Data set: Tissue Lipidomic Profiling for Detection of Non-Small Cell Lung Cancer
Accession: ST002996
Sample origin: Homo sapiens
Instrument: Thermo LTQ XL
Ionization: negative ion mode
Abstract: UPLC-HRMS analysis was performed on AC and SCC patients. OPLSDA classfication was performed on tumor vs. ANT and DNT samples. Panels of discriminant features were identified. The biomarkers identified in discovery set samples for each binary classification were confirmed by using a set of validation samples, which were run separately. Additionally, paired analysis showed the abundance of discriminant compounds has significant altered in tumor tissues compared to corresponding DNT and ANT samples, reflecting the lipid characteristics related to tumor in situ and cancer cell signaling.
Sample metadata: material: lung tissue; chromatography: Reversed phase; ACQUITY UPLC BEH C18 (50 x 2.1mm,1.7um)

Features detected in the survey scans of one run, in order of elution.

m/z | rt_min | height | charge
153.0294 | 0.86 | 6.2e4 | -
568.2665 | 0.89 | 4.5e5 | 1
297.2435 | 0.89 | 3.5e5 | -
401.1424 | 0.89 | 3.0e5 | -
538.3155 | 0.89 | 2.8e5 | 1
162.0186 | 0.89 | 1.7e5 | -
533.2887 | 0.89 | 1.4e5 | -
515.1353 | 0.89 | 1.4e5 | -
120.0554 | 0.89 | 1.3e5 | -
135.0552 | 0.89 | 9.9e4 | -
174.0664 | 0.89 | 9.4e4 | -
486.3439 | 0.89 | 8.7e4 | -
126.0184 | 0.89 | 6.0e4 | -
801.4052 | 0.89 | 5.7e4 | -
403.1393 | 0.92 | 2.9e5 | -
557.2889 | 0.92 | 2.7e5 | -
468.2736 | 0.92 | 1.9e5 | -
842.3968 | 0.92 | 1.7e5 | -
134.8934 | 0.92 | 1.3e5 | -
489.3594 | 0.92 | 1.1e5 | -
321.2437 | 0.92 | 7.7e4 | -
225.0774 | 0.92 | 7.5e4 | -
299.2592 | 0.94 | 4.1e5 | -
362.2372 | 0.94 | 2.9e5 | -
496.2683 | 0.94 | 2.2e5 | -
132.0555 | 0.94 | 1.5e5 | -
766.4158 | 0.94 | 1.3e5 | -
243.1963 | 0.94 | 1.2e5 | -
792.4315 | 0.94 | 7.9e4 | -
461.3277 | 0.94 | 7.4e4 | -
144.0654 | 0.94 | 6.5e4 | -
606.3047 | 0.94 | 6.3e4 | -
121.0394 | 0.97 | 4.4e5 | -
109.0394 | 0.97 | 3.2e5 | -
388.2527 | 0.97 | 3.0e5 | -
886.0813 | 0.97 | 1.8e5 | -
695.3415 | 0.97 | 1.5e5 | -
296.2314 | 0.97 | 1.2e5 | -
494.2896 | 0.97 | 1.1e5 | -
479.3381 | 0.97 | 9.6e4 | -
708.3735 | 0.97 | 9.5e4 | -
255.2328 | 1.01 | 3.8e5 | -
325.2386 | 1.01 | 2.9e5 | -
144.0556 | 1.01 | 2.3e5 | -
722.3892 | 1.01 | 1.9e5 | -
106.0397 | 1.01 | 1.8e5 | -
444.3333 | 1.01 | 1.6e5 | -
634.3373 | 1.01 | 1.6e5 | 1
333.2205 | 1.01 | 1.4e5 | -
655.3623 | 1.01 | 1.3e5 | -
559.3049 | 1.01 | 1.3e5 | -
750.4201 | 1.01 | 1.3e5 | -
806.4476 | 1.01 | 1.2e5 | -
888.4520 | 1.01 | 1.1e5 | -
888.0804 | 1.01 | 1.0e5 | -
736.4044 | 1.01 | 1.0e5 | -
347.1717 | 1.01 | 1.0e5 | -
176.9612 | 1.01 | 8.4e4 | -
892.4839 | 1.01 | 8.0e4 | -
168.0558 | 1.01 | 7.9e4 | -
425.2580 | 1.04 | 4.3e5 | -
694.3946 | 1.04 | 3.2e5 | -
281.2485 | 1.04 | 2.9e5 | -
283.1102 | 1.04 | 2.9e5 | -
502.2961 | 1.04 | 2.9e5 | -
136.0504 | 1.04 | 1.7e5 | -
365.2699 | 1.04 | 1.3e5 | -
776.4365 | 1.04 | 1.3e5 | -
752.4001 | 1.04 | 9.6e4 | -
166.0401 | 1.04 | 8.1e4 | -
624.3526 | 1.06 | 4.1e5 | 1
720.4098 | 1.06 | 2.4e5 | 1
648.3529 | 1.06 | 2.0e5 | -
548.2996 | 1.06 | 1.6e5 | -
890.4674 | 1.06 | 1.4e5 | -
552.2949 | 1.06 | 9.9e4 | -
389.2703 | 1.06 | 8.5e4 | -
675.3712 | 1.06 | 8.1e4 | -
663.3716 | 1.06 | 7.9e4 | -
480.3103 | 1.08 | 4.9e5 | 1
594.3422 | 1.08 | 4.1e5 | 1
664.3480 | 1.08 | 2.6e5 | 1
391.2258 | 1.08 | 2.6e5 | -
566.3114 | 1.08 | 2.0e5 | -
584.3575 | 1.08 | 1.7e5 | -
578.3105 | 1.08 | 1.5e5 | -
706.3585 | 1.08 | 1.1e5 | -
147.0552 | 1.08 | 1.1e5 | -
656.3802 | 1.08 | 1.0e5 | -
738.4219 | 1.08 | 9.7e4 | -
722.4249 | 1.08 | 9.0e4 | -
743.3953 | 1.08 | 7.9e4 | -
170.0715 | 1.08 | 6.6e4 | -
906.4633 | 1.08 | 6.5e4 | -
666.3629 | 1.10 | 1.2e5 | -
354.2652 | 1.10 | 1.2e5 | -
116.0340 | 1.10 | 9.9e4 | -
158.0812 | 1.10 | 9.6e4 | -
157.0397 | 1.10 | 8.9e4 | -
689.3871 | 1.10 | 7.8e4 | -
665.3872 | 1.11 | 1.8e5 | -
690.3637 | 1.11 | 1.8e5 | -
652.3847 | 1.11 | 1.7e5 | -
189.0074 | 1.11 | 1.5e5 | -
590.3111 | 1.11 | 1.4e5 | -
651.3721 | 1.11 | 1.1e5 | -
109.9982 | 1.11 | 9.3e4 | -
159.0553 | 1.11 | 8.6e4 | -
637.3926 | 1.11 | 8.3e4 | -
680.3790 | 1.15 | 4.5e5 | 1
769.3790 | 1.15 | 1.3e5 | -
720.3743 | 1.15 | 1.2e5 | -
159.0189 | 1.15 | 6.5e4 | -
690.3993 | 1.19 | 4.6e5 | 1
536.2996 | 1.19 | 3.2e5 | -
716.3800 | 1.19 | 2.8e5 | -
664.4190 | 1.19 | 2.6e5 | -
506.2888 | 1.19 | 2.2e5 | -
753.3839 | 1.19 | 1.6e5 | -
703.4027 | 1.19 | 1.2e5 | -
164.0456 | 1.19 | 1.1e5 | -
232.9880 | 1.19 | 1.1e5 | -
524.3356 | 1.22 | 5.4e5 | -
134.8934 | 1.22 | 2.4e5 | -
475.2883 | 1.22 | 2.2e5 | -
417.2413 | 1.22 | 1.9e5 | -
233.0470 | 1.22 | 1.8e5 | -
257.2121 | 1.22 | 1.5e5 | -
734.3891 | 1.22 | 1.4e5 | -
607.3458 | 1.22 | 1.4e5 | -
342.2652 | 1.22 | 1.2e5 | -
580.3261 | 1.22 | 1.1e5 | -
698.9115 | 1.22 | 1.1e5 | -
774.4199 | 1.22 | 1.0e5 | -
337.2058 | 1.25 | 5.3e5 | -
520.3046 | 1.25 | 5.2e5 | -
558.3202 | 1.25 | 5.1e5 | -
479.2833 | 1.25 | 5.0e5 | -
684.3883 | 1.25 | 4.5e5 | 1
614.3471 | 1.25 | 4.5e5 | 1
115.9193 | 1.25 | 4.2e5 | -
728.3786 | 1.25 | 4.0e5 | 1
644.3578 | 1.25 | 3.9e5 | 1
704.4139 | 1.25 | 3.8e5 | 1
463.3435 | 1.25 | 3.6e5 | -
562.3159 | 1.25 | 3.4e5 | -
395.2627 | 1.25 | 2.9e5 | -
670.3735 | 1.25 | 2.8e5 | -
706.3946 | 1.25 | 2.8e5 | -
586.3154 | 1.25 | 2.7e5 | -
656.3574 | 1.25 | 2.6e5 | -
642.3429 | 1.25 | 2.5e5 | -
660.3896 | 1.25 | 2.5e5 | -
483.3696 | 1.25 | 2.3e5 | -
504.3100 | 1.25 | 2.2e5 | -
683.3763 | 1.25 | 2.2e5 | -
108.0189 | 1.25 | 2.1e5 | -
680.4158 | 1.25 | 2.1e5 | -
353.2157 | 1.25 | 2.0e5 | -
469.2842 | 1.25 | 2.0e5 | -
314.2161 | 1.25 | 1.9e5 | -
574.3158 | 1.25 | 1.8e5 | -
174.0116 | 1.25 | 1.8e5 | -
604.3267 | 1.25 | 1.7e5 | -
872.4578 | 1.25 | 1.6e5 | -
178.8579 | 1.25 | 1.6e5 | -
292.0723 | 1.25 | 1.5e5 | -
171.0303 | 1.25 | 1.5e5 | -
283.2279 | 1.25 | 1.5e5 | -
187.0616 | 1.25 | 1.4e5 | -
265.0563 | 1.25 | 1.4e5 | -
120.0190 | 1.25 | 1.3e5 | -
672.3531 | 1.25 | 1.2e5 | -
186.0664 | 1.25 | 1.2e5 | -
714.3994 | 1.25 | 1.1e5 | -
279.0529 | 1.25 | 1.1e5 | -
248.0576 | 1.25 | 1.0e5 | -
758.4245 | 1.25 | 1.0e5 | -
161.0095 | 1.25 | 9.5e4 | -
322.0829 | 1.28 | 5.7e5 | -
762.4206 | 1.28 | 4.8e5 | 1
297.1529 | 1.28 | 4.7e5 | -
309.1743 | 1.28 | 4.1e5 | -
617.3661 | 1.28 | 3.4e5 | -
358.2423 | 1.28 | 3.2e5 | -
546.3202 | 1.28 | 3.2e5 | -
231.0314 | 1.28 | 3.2e5 | -
489.3584 | 1.28 | 3.0e5 | -
543.3199 | 1.28 | 2.9e5 | -
612.3315 | 1.28 | 2.8e5 | -
554.3468 | 1.28 | 2.8e5 | -
608.3203 | 1.28 | 2.8e5 | -
570.3204 | 1.28 | 2.7e5 | -
652.3623 | 1.28 | 2.5e5 | -
860.4572 | 1.28 | 2.5e5 | -
517.3901 | 1.28 | 2.4e5 | -
385.1160 | 1.28 | 2.1e5 | -
552.3313 | 1.28 | 2.0e5 | -
742.3936 | 1.28 | 1.8e5 | -
491.3748 | 1.28 | 1.8e5 | -
678.3642 | 1.28 | 1.8e5 | -
778.4006 | 1.28 | 1.7e5 | -
848.4595 | 1.28 | 1.6e5 | -
381.0850 | 1.28 | 1.5e5 | -
660.3526 | 1.28 | 1.5e5 | -
857.4666 | 1.28 | 1.4e5 | -
212.8488 | 1.28 | 1.4e5 | -
633.3613 | 1.28 | 1.4e5 | -
920.5151 | 1.28 | 1.4e5 | -
342.1125 | 1.28 | 1.3e5 | -
397.2268 | 1.28 | 1.2e5 | -
854.4480 | 1.28 | 1.2e5 | -
727.4011 | 1.28 | 1.2e5 | -
121.0030 | 1.28 | 1.2e5 | -
149.0345 | 1.28 | 1.2e5 | -
320.0625 | 1.28 | 9.6e4 | -
622.3363 | 1.32 | 4.7e5 | -
328.2316 | 1.32 | 4.3e5 | -
706.4304 | 1.32 | 2.1e5 | -
750.4200 | 1.32 | 1.8e5 | -
197.0461 | 1.32 | 1.6e5 | -
748.4057 | 1.32 | 1.3e5 | -
324.0984 | 1.32 | 1.2e5 | -
740.4369 | 1.32 | 1.2e5 | -
405.1084 | 1.32 | 1.2e5 | -
189.0568 | 1.32 | 1.1e5 | -
189.0409 | 1.32 | 1.0e5 | -
438.3009 | 1.35 | 3.9e5 | -
226.8009 | 1.35 | 3.8e5 | -
461.2925 | 1.35 | 2.6e5 | -
887.4765 | 1.35 | 1.2e5 | -
169.0860 | 1.35 | 1.1e5 | -
175.0613 | 1.35 | 1.0e5 | -
875.4775 | 1.35 | 9.2e4 | -
514.3863 | 1.37 | 4.4e5 | 1
694.4309 | 1.37 | 3.2e5 | -
720.4463 | 1.37 | 1.9e5 | -
232.9881 | 1.37 | 1.3e5 | -
117.0195 | 1.37 | 1.1e5 | -
147.0552 | 1.37 | 1.0e5 | -
722.4260 | 1.39 | 3.4e5 | 1
922.5318 | 1.39 | 2.6e5 | -
160.0142 | 1.39 | 1.2e5 | -
163.9072 | 1.41 | 1.5e5 | -
650.3676 | 1.43 | 3.5e5 | -
906.5374 | 1.43 | 2.8e5 | -
708.4111 | 1.43 | 1.7e5 | -
886.4721 | 1.46 | 2.1e5 | -
186.0301 | 1.46 | 1.7e5 | -
453.2895 | 1.49 | 4.7e5 | -
409.2630 | 1.49 | 4.0e5 | -
580.3621 | 1.53 | 5.7e5 | -
353.2005 | 1.53 | 5.6e5 | -
686.3679 | 1.53 | 5.4e5 | -
874.4729 | 1.53 | 5.1e5 | -
328.2315 | 1.53 | 4.9e5 | -
608.3575 | 1.53 | 4.9e5 | -
682.3737 | 1.53 | 4.7e5 | -
664.3840 | 1.53 | 4.6e5 | -
459.2941 | 1.53 | 4.2e5 | -
134.0164 | 1.53 | 4.2e5 | -
838.4519 | 1.53 | 3.8e5 | -
606.3423 | 1.53 | 3.6e5 | -
564.3671 | 1.53 | 3.5e5 | -
712.3834 | 1.53 | 3.3e5 | -
492.3097 | 1.53 | 3.2e5 | -
131.0352 | 1.53 | 3.1e5 | -
830.4815 | 1.53 | 3.1e5 | -
830.4470 | 1.53 | 2.6e5 | -
390.2683 | 1.56 | 5.6e5 | -
678.3996 | 1.56 | 5.6e5 | -
632.3952 | 1.56 | 5.5e5 | -
585.3653 | 1.56 | 5.4e5 | -
546.3200 | 1.56 | 5.4e5 | -
325.0948 | 1.56 | 5.4e5 | -
796.4415 | 1.56 | 5.4e5 | -
656.3587 | 1.56 | 5.3e5 | -
626.3468 | 1.56 | 5.2e5 | -
290.0689 | 1.56 | 5.1e5 | -
872.4919 | 1.56 | 5.1e5 | -
417.3009 | 1.56 | 5.1e5 | -
644.3583 | 1.56 | 5.0e5 | -
822.4595 | 1.56 | 4.8e5 | -
461.3274 | 1.56 | 4.7e5 | -
652.3603 | 1.56 | 4.6e5 | -
726.4351 | 1.56 | 4.5e5 | -
674.3689 | 1.56 | 4.4e5 | -
744.4459 | 1.56 | 4.3e5 | -
431.3166 | 1.56 | 4.3e5 | -
828.4668 | 1.56 | 4.2e5 | -
630.3421 | 1.56 | 4.1e5 | -
409.2783 | 1.56 | 4.1e5 | -
421.1056 | 1.56 | 4.0e5 | -
509.3303 | 1.56 | 3.9e5 | -
746.3907 | 1.56 | 3.7e5 | -
269.2122 | 1.56 | 3.6e5 | -
532.3046 | 1.56 | 3.6e5 | -
327.2539 | 1.56 | 3.6e5 | -
325.0777 | 1.56 | 3.6e5 | -
384.2579 | 1.56 | 3.6e5 | -
658.4086 | 1.56 | 3.5e5 | -
265.0735 | 1.56 | 3.4e5 | -
541.3395 | 1.56 | 3.3e5 | -
680.3926 | 1.56 | 3.3e5 | -
838.5229 | 1.56 | 3.3e5 | -
375.2307 | 1.56 | 3.2e5 | -
947.5144 | 1.56 | 3.2e5 | -
696.3885 | 1.56 | 3.2e5 | -
169.0510 | 1.56 | 3.1e5 | -
295.0841 | 1.56 | 3.1e5 | -
528.3092 | 1.56 | 3.1e5 | -
676.3832 | 1.56 | 3.0e5 | -
981.5191 | 1.56 | 3.0e5 | -
397.2267 | 1.56 | 2.9e5 | -
140.0242 | 1.56 | 2.8e5 | -
354.2651 | 1.56 | 2.8e5 | -
882.4795 | 1.56 | 2.8e5 | -
786.4538 | 1.56 | 2.6e5 | -
890.5030 | 1.56 | 2.6e5 | -
963.5098 | 1.56 | 2.6e5 | -
742.4302 | 1.56 | 2.5e5 | -
295.2277 | 1.59 | 5.6e5 | -
746.4251 | 1.59 | 5.2e5 | -
657.3961 | 1.59 | 5.2e5 | -
511.3998 | 1.59 | 5.2e5 | -
401.2460 | 1.59 | 5.1e5 | -
806.4610 | 1.59 | 5.0e5 | -
831.5224 | 1.59 | 5.0e5 | -
574.3509 | 1.59 | 4.9e5 | -
589.4479 | 1.59 | 4.9e5 | -
158.0349 | 1.59 | 4.9e5 | -
453.3590 | 1.59 | 4.9e5 | -
694.4086 | 1.59 | 4.9e5 | 1
714.3990 | 1.59 | 4.7e5 | -
866.4823 | 1.59 | 4.6e5 | -
187.0967 | 1.59 | 4.5e5 | -
509.3846 | 1.59 | 4.5e5 | -
576.3660 | 1.59 | 4.5e5 | -
836.5102 | 1.59 | 4.4e5 | -
236.1050 | 1.59 | 4.4e5 | -
493.3901 | 1.59 | 4.2e5 | -
888.5255 | 1.59 | 4.1e5 | 1
814.5210 | 1.59 | 4.0e5 | -
182.0351 | 1.59 | 4.0e5 | -
529.3744 | 1.59 | 4.0e5 | -
235.0625 | 1.59 | 3.9e5 | -
435.3120 | 1.59 | 3.9e5 | -
157.0509 | 1.59 | 3.9e5 | -
154.0611 | 1.59 | 3.8e5 | -
746.4623 | 1.59 | 3.8e5 | -
479.3380 | 1.59 | 3.6e5 | -
449.3275 | 1.59 | 3.6e5 | -
770.4607 | 1.59 | 3.3e5 | -
283.2641 | 1.59 | 3.3e5 | -
904.5211 | 1.59 | 3.3e5 | -
874.5094 | 1.59 | 3.3e5 | -
692.4156 | 1.59 | 3.2e5 | -
301.0849 | 1.59 | 3.2e5 | -
572.3355 | 1.59 | 3.1e5 | -
481.3522 | 1.59 | 3.0e5 | -
615.3495 | 1.59 | 2.8e5 | -
311.1157 | 1.59 | 2.8e5 | -
902.5046 | 1.59 | 2.7e5 | -
772.4413 | 1.59 | 2.5e5 | -
790.4528 | 1.59 | 2.5e5 | -
189.0568 | 1.59 | 2.4e5 | -
370.2954 | 1.62 | 5.6e5 | -
884.4931 | 1.62 | 5.0e5 | -
592.3625 | 1.62 | 4.9e5 | -
744.4102 | 1.62 | 4.8e5 | -
111.0074 | 1.62 | 4.8e5 | -
187.9410 | 1.62 | 4.3e5 | -
451.3434 | 1.62 | 4.0e5 | -
772.4773 | 1.62 | 3.9e5 | -
185.0460 | 1.62 | 3.7e5 | -
395.3167 | 1.62 | 3.3e5 | -
167.0353 | 1.62 | 3.2e5 | -
724.4202 | 1.62 | 3.2e5 | -
170.0350 | 1.62 | 3.1e5 | -
878.5041 | 1.62 | 2.9e5 | -
165.0184 | 1.62 | 2.4e5 | -
188.0457 | 1.62 | 2.0e5 | -
792.4821 | 1.66 | 5.3e5 | -
676.4205 | 1.66 | 4.8e5 | -
780.4460 | 1.66 | 4.7e5 | -
766.4659 | 1.66 | 4.5e5 | -
641.4275 | 1.66 | 3.8e5 | -
856.4986 | 1.66 | 3.4e5 | -
854.4825 | 1.66 | 3.4e5 | -
407.3169 | 1.66 | 3.4e5 | -
381.2315 | 1.66 | 3.3e5 | -
684.4234 | 1.66 | 3.2e5 | -
266.1513 | 1.66 | 3.0e5 | -
471.3486 | 1.66 | 2.8e5 | -
732.4098 | 1.66 | 2.5e5 | -
850.4869 | 1.68 | 5.7e5 | -
854.5189 | 1.68 | 5.5e5 | 1
662.4053 | 1.68 | 4.7e5 | -
337.2056 | 1.68 | 4.7e5 | -
688.4181 | 1.68 | 4.3e5 | -
